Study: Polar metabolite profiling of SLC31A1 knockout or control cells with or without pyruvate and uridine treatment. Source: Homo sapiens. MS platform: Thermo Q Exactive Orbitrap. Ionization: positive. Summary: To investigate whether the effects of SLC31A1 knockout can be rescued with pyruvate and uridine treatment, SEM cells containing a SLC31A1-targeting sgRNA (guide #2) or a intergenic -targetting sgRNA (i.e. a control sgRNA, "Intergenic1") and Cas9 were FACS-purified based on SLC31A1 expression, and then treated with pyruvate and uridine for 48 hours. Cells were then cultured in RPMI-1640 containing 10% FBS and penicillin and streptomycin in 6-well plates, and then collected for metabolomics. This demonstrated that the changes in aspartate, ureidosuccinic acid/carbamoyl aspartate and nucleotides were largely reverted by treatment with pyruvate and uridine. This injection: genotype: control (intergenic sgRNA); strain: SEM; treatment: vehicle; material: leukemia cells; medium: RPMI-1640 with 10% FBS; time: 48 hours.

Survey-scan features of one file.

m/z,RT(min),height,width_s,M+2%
79.029,5.43,6.0e4,218,-
120.068,5.43,4.7e4,50,-
306.081,5.43,3.2e4,22,-
746.602,5.43,3.1e4,9,-
173.056,5.46,2.4e5,38,-
286.091,5.46,1.5e5,41,-
202.180,5.46,5.1e4,108,-
203.175,5.46,3.5e4,16,-
268.104,5.46,3.5e4,22,-
277.200,5.46,3.2e4,18,-
361.123,5.48,1.9e5,46,-
130.061,5.48,1.1e5,59,-
106.086,5.48,1.1e5,25,-
289.072,5.48,7.0e4,43,-
157.049,5.48,6.4e4,40,-
367.076,5.48,4.4e4,27,-
266.088,5.48,4.1e4,18,-
137.071,5.51,2.1e5,173,-
154.044,5.51,3.6e4,7,-
130.086,5.53,1.2e5,24,-
413.993,5.53,9.1e4,25,-
112.050,5.53,8.5e4,19,-
367.004,5.53,4.0e4,35,-
209.044,5.53,3.3e4,22,-
201.051,5.53,3.1e4,10,-
217.118,5.56,1.2e5,32,-
205.118,5.56,6.6e4,34,-
196.108,5.56,5.6e4,27,-
263.095,5.56,4.3e4,22,-
185.083,5.56,4.2e4,18,-
164.067,5.56,4.2e4,38,-
193.159,5.56,3.9e4,34,-
305.133,5.56,3.5e4,21,-
118.090,5.58,1.3e5,25,-
118.052,5.58,7.3e4,15,-
118.092,5.58,7.1e4,19,-
680.473,5.58,7.1e4,83,-
227.212,5.58,4.0e4,44,-
211.169,5.58,3.5e4,35,-
257.113,5.58,3.3e4,24,-
132.066,5.61,2.3e5,30,-
264.079,5.61,2.0e5,38,-
206.066,5.61,9.7e4,84,-
312.118,5.61,4.8e4,34,-
136.039,5.61,4.3e4,47,-
80.049,5.61,4.3e4,25,-
417.019,5.61,4.2e4,9,-
139.075,5.61,4.0e4,35,-
140.126,5.61,3.9e4,55,-
245.194,5.61,3.4e4,35,-
664.453,5.61,3.3e4,9,-
103.955,5.61,3.0e4,18,-
81.045,5.63,2.2e5,280,-
232.101,5.63,1.9e5,43,-
254.012,5.63,4.6e4,27,-
294.054,5.63,3.3e4,13,-
127.073,5.66,6.1e4,21,-
170.045,5.66,4.9e4,49,-
294.226,5.66,4.8e4,49,-
305.102,5.66,4.6e4,18,-
187.096,5.66,4.5e4,15,-
308.097,5.66,3.7e4,13,-
371.314,5.66,3.6e4,53,-
209.153,5.66,3.4e4,37,-
162.076,5.68,2.6e5,35,-
193.134,5.68,5.8e4,96,-
132.062,5.68,5.0e4,34,-
246.097,5.68,4.1e4,65,-
203.062,5.68,3.8e4,19,-
315.174,5.68,3.2e4,18,-
197.092,5.70,1.0e5,28,-
118.081,5.70,6.9e4,27,-
352.320,5.70,4.7e4,56,-
203.175,5.70,3.7e4,29,-
545.036,5.70,2.9e4,7,-
176.139,5.73,3.0e5,24,-
306.098,5.73,1.7e5,22,-
132.097,5.73,1.2e5,21,-
318.117,5.73,7.9e4,43,-
118.121,5.73,7.3e4,7,-
139.114,5.73,5.5e4,21,-
393.289,5.73,4.6e4,65,-
268.129,5.73,4.4e4,29,-
132.098,5.75,1.2e5,16,-
133.099,5.75,7.1e4,25,-
167.034,5.75,4.5e4,136,-
288.088,5.75,4.5e4,19,-
186.089,5.75,4.4e4,58,-
237.196,5.75,4.2e4,16,-
272.124,5.75,4.1e4,38,-
154.074,5.75,3.9e4,31,-
147.055,5.75,3.5e4,21,-
377.165,5.75,3.1e4,13,-
120.061,5.78,8.7e4,28,-
118.120,5.78,8.1e4,22,-
102.050,5.78,6.1e4,24,-
132.142,5.78,5.6e4,41,-
138.122,5.78,4.7e4,24,-
91.107,5.78,4.5e4,49,-
311.179,5.78,3.6e4,53,-
